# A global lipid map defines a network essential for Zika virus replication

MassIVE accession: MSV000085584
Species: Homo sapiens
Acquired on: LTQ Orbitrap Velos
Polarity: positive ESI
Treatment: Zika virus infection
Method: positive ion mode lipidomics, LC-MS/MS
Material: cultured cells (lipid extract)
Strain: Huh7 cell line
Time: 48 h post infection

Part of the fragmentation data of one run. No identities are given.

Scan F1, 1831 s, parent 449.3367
{141.153, 1.00}
{289.019, 0.63}
{290.141, 0.79}
{291.195, 0.79}
{308.249, 0.26}
{309.236, 0.28}
{367.143, 0.29}
{380.977, 0.57}
{391.156, 0.50}
{431.346, 0.50}

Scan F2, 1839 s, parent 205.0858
{106.132, 0.20}
{109.084, 0.18}
{145.982, 0.44}
{146.912, 0.31}
{159.998, 1.00}
{162.127, 0.41}
{171.821, 0.17}

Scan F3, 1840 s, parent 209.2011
{100.109, 0.14}
{122.136, 0.05}
{124.130, 0.05}
{139.055, 1.00}
{149.016, 0.78}
{150.094, 0.05}
{153.152, 0.10}
{167.133, 0.49}
{182.159, 0.75}
{191.077, 0.97}

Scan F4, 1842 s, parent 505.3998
{329.364, 0.18}
{355.145, 0.22}
{421.106, 0.20}
{423.121, 0.42}
{437.184, 0.31}
{445.319, 0.31}
{447.066, 1.00}
{448.388, 0.19}
{487.456, 0.23}
{497.203, 0.18}

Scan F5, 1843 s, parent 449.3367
{141.177, 0.73}
{288.905, 0.26}
{290.056, 1.00}
{291.201, 0.46}
{308.201, 0.36}
{309.212, 0.27}
{367.146, 0.31}
{380.945, 0.93}
{390.835, 0.47}
{431.366, 0.53}

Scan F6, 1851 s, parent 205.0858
{99.870, 0.15}
{144.046, 0.16}
{144.077, 0.17}
{145.982, 0.36}
{146.912, 0.47}
{159.998, 1.00}
{162.127, 0.27}
{169.992, 0.17}
{188.082, 0.19}
{205.089, 0.51}

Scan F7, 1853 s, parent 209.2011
{122.135, 0.04}
{139.140, 0.86}
{149.015, 0.95}
{163.176, 0.04}
{167.069, 0.47}
{167.955, 0.02}
{182.206, 0.74}
{191.018, 1.00}
{192.061, 0.08}

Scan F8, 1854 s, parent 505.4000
{420.857, 0.28}
{423.206, 0.29}
{424.198, 0.23}
{437.295, 0.79}
{445.317, 0.38}
{447.143, 1.00}
{448.183, 0.31}
{462.877, 0.23}
{487.231, 0.64}
{488.380, 0.38}

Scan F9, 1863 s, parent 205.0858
{116.863, 0.23}
{143.811, 0.24}
{145.982, 0.40}
{146.913, 0.42}
{159.998, 1.00}
{162.127, 0.42}
{205.089, 0.83}

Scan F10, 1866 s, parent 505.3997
{355.022, 0.31}
{420.042, 0.28}
{423.130, 0.48}
{424.089, 0.28}
{437.031, 0.51}
{438.061, 0.26}
{445.200, 0.31}
{447.078, 0.93}
{487.332, 1.00}
{488.279, 0.35}

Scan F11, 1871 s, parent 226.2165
{100.122, 0.36}
{140.135, 0.66}
{155.201, 0.36}
{159.006, 0.20}
{166.125, 1.00}
{167.214, 0.71}
{168.165, 0.35}
{169.174, 0.19}
{208.232, 0.93}
{209.193, 0.34}

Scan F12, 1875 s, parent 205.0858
{145.982, 0.32}
{146.913, 0.53}
{159.998, 1.00}
{162.126, 0.25}
{182.231, 0.17}
{185.792, 0.19}
{205.087, 0.45}

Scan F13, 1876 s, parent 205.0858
{81.052, 0.04}
{121.101, 0.06}
{146.982, 0.36}
{149.078, 1.00}
{162.091, 0.03}
{163.173, 0.05}
{187.181, 0.13}

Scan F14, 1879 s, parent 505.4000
{329.298, 0.32}
{355.148, 0.30}
{420.058, 0.30}
{423.134, 0.44}
{437.052, 0.43}
{445.109, 0.85}
{446.957, 1.00}
{461.566, 0.35}
{487.524, 1.00}
{488.479, 0.45}

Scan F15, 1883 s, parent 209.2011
{139.092, 0.83}
{149.000, 1.00}
{150.080, 0.09}
{151.076, 0.05}
{153.181, 0.15}
{167.080, 0.55}
{168.040, 0.04}
{182.207, 0.82}
{191.013, 0.87}
{192.101, 0.05}

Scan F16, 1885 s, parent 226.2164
{72.092, 0.81}
{154.170, 0.29}
{159.053, 0.13}
{166.103, 1.00}
{167.105, 0.51}
{181.931, 0.07}
{184.153, 0.27}
{184.991, 0.08}
{194.218, 0.08}
{209.187, 0.19}

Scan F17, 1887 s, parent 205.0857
{90.973, 0.26}
{107.974, 0.22}
{145.982, 0.54}
{146.912, 0.42}
{159.999, 1.00}
{162.129, 0.45}
{193.958, 0.23}

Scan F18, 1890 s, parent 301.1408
{134.025, 0.23}
{171.116, 0.42}
{214.266, 0.14}
{245.201, 1.00}
{247.268, 0.13}
{259.113, 0.24}
{265.183, 0.23}
{267.274, 0.17}
{282.280, 0.29}
{284.262, 0.31}

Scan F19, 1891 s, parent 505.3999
{355.070, 0.41}
{421.311, 0.36}
{423.080, 0.30}
{424.109, 0.38}
{437.073, 0.66}
{445.477, 0.31}
{446.148, 0.30}
{447.046, 1.00}
{487.116, 0.47}
{488.441, 0.37}

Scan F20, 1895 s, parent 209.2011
{124.136, 0.06}
{126.128, 0.07}
{139.152, 0.67}
{149.008, 1.00}
{152.197, 0.09}
{153.128, 0.08}
{167.168, 0.35}
{182.140, 0.75}
{191.001, 0.92}
{192.153, 0.07}

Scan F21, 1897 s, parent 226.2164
{100.129, 0.54}
{140.073, 0.67}
{141.097, 0.45}
{155.198, 0.50}
{166.130, 1.00}
{167.199, 0.97}
{168.172, 0.16}
{184.031, 0.23}
{208.211, 0.90}
{209.234, 0.32}

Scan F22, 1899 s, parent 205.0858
{128.166, 0.16}
{145.983, 0.49}
{146.912, 0.32}
{159.998, 1.00}
{162.128, 0.33}
{191.794, 0.18}

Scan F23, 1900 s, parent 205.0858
{146.845, 0.32}
{149.036, 1.00}
{162.072, 0.03}
{164.063, 0.02}
{178.118, 0.03}
{187.132, 0.12}

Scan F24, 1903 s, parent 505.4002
{229.914, 0.24}
{329.746, 0.28}
{423.172, 0.54}
{424.303, 0.31}
{437.199, 0.48}
{445.157, 0.43}
{447.143, 1.00}
{463.174, 0.32}
{487.523, 0.38}
{488.251, 0.48}

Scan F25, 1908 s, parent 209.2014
{138.104, 0.02}
{139.155, 0.86}
{149.023, 1.00}
{150.199, 0.02}
{167.133, 0.36}
{168.038, 0.05}
{191.063, 0.65}
{192.003, 0.10}

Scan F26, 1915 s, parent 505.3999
{369.157, 0.45}
{387.043, 0.49}
{391.393, 0.36}
{421.311, 0.40}
{423.002, 0.89}
{437.157, 0.72}
{447.313, 1.00}
{487.456, 0.54}
{488.417, 0.33}
{497.471, 0.33}

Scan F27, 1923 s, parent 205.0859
{142.880, 0.25}
{145.982, 0.68}
{146.912, 0.54}
{159.998, 1.00}

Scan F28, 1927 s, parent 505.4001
{355.038, 0.82}
{420.031, 0.32}
{421.199, 0.32}
{437.105, 0.60}
{438.033, 0.48}
{445.325, 0.49}
{446.933, 1.00}
{465.073, 0.33}
{487.555, 0.91}
{488.551, 0.70}

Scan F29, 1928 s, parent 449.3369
{141.090, 0.68}
{143.145, 0.33}
{288.857, 0.46}
{290.078, 0.67}
{291.136, 1.00}
{309.205, 0.28}
{366.816, 0.46}
{380.858, 0.77}
{391.096, 0.48}
{431.429, 0.48}

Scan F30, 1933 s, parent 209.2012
{100.084, 0.16}
{123.132, 0.03}
{139.044, 0.83}
{149.016, 0.78}
{153.179, 0.07}
{167.012, 0.50}
{168.141, 0.03}
{182.217, 0.57}
{191.121, 1.00}
{192.211, 0.14}

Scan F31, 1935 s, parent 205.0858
{109.108, 0.25}
{141.863, 0.25}
{145.982, 0.51}
{146.912, 0.94}
{149.110, 0.25}
{159.998, 1.00}
{162.128, 0.34}

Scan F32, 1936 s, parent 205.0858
{145.111, 0.03}
{146.986, 0.38}
{149.026, 1.00}
{163.164, 0.02}
{187.172, 0.11}
{188.039, 0.02}

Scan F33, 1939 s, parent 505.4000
{355.331, 0.30}
{419.964, 0.25}
{420.963, 0.24}
{423.159, 0.21}
{437.142, 0.68}
{445.074, 0.21}
{446.458, 0.28}
{447.104, 1.00}
{487.483, 0.31}
{488.185, 0.45}

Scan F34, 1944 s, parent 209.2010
{124.125, 0.04}
{126.145, 0.07}
{139.146, 0.61}
{148.996, 0.89}
{150.147, 0.05}
{151.191, 0.05}
{167.067, 0.40}
{182.154, 0.64}
{191.055, 1.00}
{192.093, 0.04}

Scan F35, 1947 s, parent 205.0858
{94.937, 0.17}
{145.982, 0.51}
{146.912, 0.56}
{159.998, 1.00}
{162.131, 0.18}

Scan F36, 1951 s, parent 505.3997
{281.079, 0.21}
{355.033, 0.55}
{420.064, 0.51}
{437.127, 0.97}
{438.108, 0.35}
{445.491, 0.67}
{446.997, 1.00}
{447.967, 0.21}
{463.232, 0.53}
{487.428, 0.83}

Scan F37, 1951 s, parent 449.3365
{141.165, 0.89}
{142.164, 0.62}
{143.084, 0.28}
{290.185, 0.63}
{291.132, 0.58}
{309.210, 0.29}
{367.255, 0.47}
{380.966, 1.00}
{390.987, 0.43}
{431.446, 0.52}

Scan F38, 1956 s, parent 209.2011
{139.096, 0.70}
{149.033, 0.90}
{149.866, 0.04}
{152.200, 0.05}
{166.999, 0.39}
{168.020, 0.02}
{182.179, 0.72}
{183.061, 0.02}
{191.000, 1.00}

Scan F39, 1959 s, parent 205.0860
{95.056, 0.21}
{145.983, 0.81}
{146.913, 0.57}
{159.997, 1.00}
{162.127, 0.27}
{177.104, 0.26}
{205.090, 0.55}

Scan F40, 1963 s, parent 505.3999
{329.352, 0.48}
{378.782, 0.43}
{423.058, 0.39}
{424.000, 0.24}
{437.000, 0.71}
{445.007, 0.51}
{447.075, 1.00}
{447.916, 0.36}
{448.529, 0.32}
{487.274, 0.99}

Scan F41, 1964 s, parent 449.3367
{141.162, 0.73}
{142.139, 0.71}
{290.096, 1.00}
{291.166, 0.85}
{299.014, 0.45}
{308.210, 0.66}
{366.998, 0.50}
{380.933, 0.86}
{390.975, 0.68}
{431.360, 0.41}

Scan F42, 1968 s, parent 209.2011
{121.954, 0.03}
{124.159, 0.05}
{139.128, 0.75}
{149.060, 1.00}
{153.196, 0.09}
{163.175, 0.03}
{167.157, 0.47}
{182.213, 0.68}
{191.046, 0.95}
{206.145, 0.05}

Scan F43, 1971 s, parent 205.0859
{93.883, 0.17}
{145.983, 0.33}
{146.914, 0.40}
{156.853, 0.20}
{159.998, 1.00}
{162.128, 0.46}
{167.035, 0.18}
{197.859, 0.24}

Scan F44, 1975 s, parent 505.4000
{255.029, 0.20}
{369.113, 0.20}
{423.149, 0.36}
{437.094, 0.62}
{445.271, 0.19}
{446.491, 0.30}
{447.153, 1.00}
{462.997, 0.63}
{487.395, 0.43}
{488.439, 0.44}

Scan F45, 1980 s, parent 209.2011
{69.067, 0.04}
{121.062, 0.04}
{139.104, 0.93}
{148.961, 0.85}
{151.164, 0.05}
{152.177, 0.06}
{153.180, 0.15}
{167.122, 0.40}
{182.110, 0.69}
{191.011, 1.00}

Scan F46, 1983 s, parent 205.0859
{99.976, 0.17}
{124.981, 0.19}
{133.087, 0.18}
{133.123, 0.17}
{145.982, 0.27}
{146.912, 0.38}
{159.998, 1.00}
{162.128, 0.25}
{190.145, 0.17}
{205.088, 0.51}

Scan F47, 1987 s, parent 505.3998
{329.243, 0.30}
{403.246, 0.34}
{423.114, 1.00}
{424.013, 0.29}
{436.933, 0.45}
{446.762, 0.84}
{447.487, 0.34}
{487.466, 0.53}
{496.931, 0.32}
{505.400, 1.00}

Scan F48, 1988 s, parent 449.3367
{141.101, 0.70}
{289.014, 0.33}
{290.174, 0.65}
{291.208, 0.61}
{308.227, 0.35}
{309.251, 0.36}
{367.064, 0.42}
{380.993, 1.00}
{391.027, 0.37}
{431.352, 0.34}

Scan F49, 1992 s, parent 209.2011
{100.101, 0.15}
{124.140, 0.04}
{136.124, 0.04}
{139.103, 0.73}
{148.982, 1.00}
{152.994, 0.07}
{167.011, 0.45}
{182.181, 0.67}
{190.068, 0.06}
{191.122, 0.92}

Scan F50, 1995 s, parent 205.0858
{145.982, 0.43}
{146.912, 0.58}
{159.999, 1.00}
{162.127, 0.34}

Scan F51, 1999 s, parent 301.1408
{77.102, 0.10}
{217.180, 0.10}
{219.101, 0.10}
{227.071, 0.08}
{233.190, 0.10}
{240.267, 0.38}
{242.037, 0.10}
{245.046, 1.00}
{265.184, 0.11}
{283.199, 0.22}

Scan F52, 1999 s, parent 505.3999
{329.199, 0.33}
{355.074, 0.70}
{421.137, 0.40}
{423.262, 0.42}
{437.113, 0.56}
{447.024, 1.00}
{478.255, 0.33}
{487.279, 0.56}
{488.118, 0.41}
{496.960, 0.51}

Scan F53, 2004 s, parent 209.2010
{100.136, 0.15}
{139.153, 0.87}
{148.983, 1.00}
{151.135, 0.04}
{152.197, 0.06}
{153.152, 0.12}
{167.085, 0.45}
{182.082, 0.67}
{190.975, 0.98}
{191.859, 0.07}

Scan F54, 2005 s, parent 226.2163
{86.114, 1.00}
{140.081, 0.45}
{141.110, 0.25}
{156.086, 0.06}
{159.030, 0.08}
{166.145, 0.53}
{167.156, 0.33}
{168.188, 0.16}
{193.227, 0.09}
{208.233, 0.61}

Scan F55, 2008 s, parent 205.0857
{145.982, 0.31}
{146.912, 0.55}
{159.998, 1.00}
{162.129, 0.24}

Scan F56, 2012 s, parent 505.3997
{339.074, 0.28}
{355.109, 0.50}
{370.867, 0.28}
{420.136, 0.33}
{423.212, 0.70}
{437.131, 0.93}
{445.188, 0.36}
{446.977, 1.00}
{462.991, 0.37}
{487.456, 0.42}

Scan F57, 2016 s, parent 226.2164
{123.092, 0.10}
{140.090, 0.36}
{154.116, 0.24}
{155.094, 0.34}
{158.969, 0.16}
{166.176, 1.00}
{167.165, 0.51}
{168.218, 0.22}
{194.118, 0.11}
{208.140, 0.73}

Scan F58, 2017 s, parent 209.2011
{109.115, 0.02}
{122.073, 0.05}
{139.153, 0.99}
{149.025, 1.00}
{152.163, 0.04}
{153.174, 0.08}
{167.131, 0.42}
{182.191, 0.87}
{191.117, 0.92}
{192.199, 0.04}

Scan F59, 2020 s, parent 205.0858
{131.973, 0.13}
{132.962, 0.17}
{139.170, 0.15}
{145.982, 0.34}
{146.913, 0.43}
{159.998, 1.00}
{205.089, 0.50}

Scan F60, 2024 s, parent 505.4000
{329.364, 0.22}
{421.109, 0.18}
{423.132, 0.40}
{437.098, 0.48}
{445.207, 0.24}
{447.105, 1.00}
{448.021, 0.16}
{487.221, 0.26}
{488.373, 0.23}
{497.495, 0.16}

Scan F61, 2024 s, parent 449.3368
{141.182, 0.62}
{289.279, 0.28}
{290.241, 1.00}
{291.219, 0.35}
{309.151, 0.36}
{363.038, 0.18}
{367.055, 0.22}
{381.072, 0.77}
{391.110, 0.25}
{431.343, 0.37}

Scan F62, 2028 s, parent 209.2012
{103.079, 0.02}
{121.944, 0.06}
{126.137, 0.03}
{139.085, 0.98}
{149.027, 0.97}
{167.061, 0.46}
{191.150, 1.00}

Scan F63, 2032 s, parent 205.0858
{113.966, 0.24}
{128.877, 0.23}
{145.983, 0.73}
{146.912, 0.39}
{154.928, 0.24}
{156.045, 0.25}
{159.998, 1.00}
{162.127, 0.62}

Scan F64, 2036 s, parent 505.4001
{421.109, 0.39}
{423.028, 0.74}
{437.137, 1.00}
{445.285, 0.72}
{446.175, 0.34}
{447.158, 0.72}
{463.244, 0.54}
{478.326, 0.41}
{487.366, 0.89}
{488.348, 0.48}

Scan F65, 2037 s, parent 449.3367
{141.188, 0.86}
{142.141, 0.61}
{290.082, 1.00}
{291.185, 0.73}
{308.151, 0.35}
{362.760, 0.34}
{367.014, 0.63}
{380.900, 0.57}
{391.013, 0.45}
{431.286, 0.29}

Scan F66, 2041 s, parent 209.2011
{99.118, 0.04}
{100.112, 0.16}
{139.063, 0.84}
{148.951, 1.00}
{151.116, 0.04}
{152.138, 0.05}
{153.103, 0.10}
{167.003, 0.46}
{182.165, 0.72}
{190.980, 0.94}

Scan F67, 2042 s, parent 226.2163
{86.100, 1.00}
{100.130, 0.48}
{140.098, 0.40}
{141.067, 0.24}
{154.116, 0.17}
{166.204, 0.58}
{167.142, 0.36}
{180.022, 0.10}
{208.174, 0.34}
{209.225, 0.14}
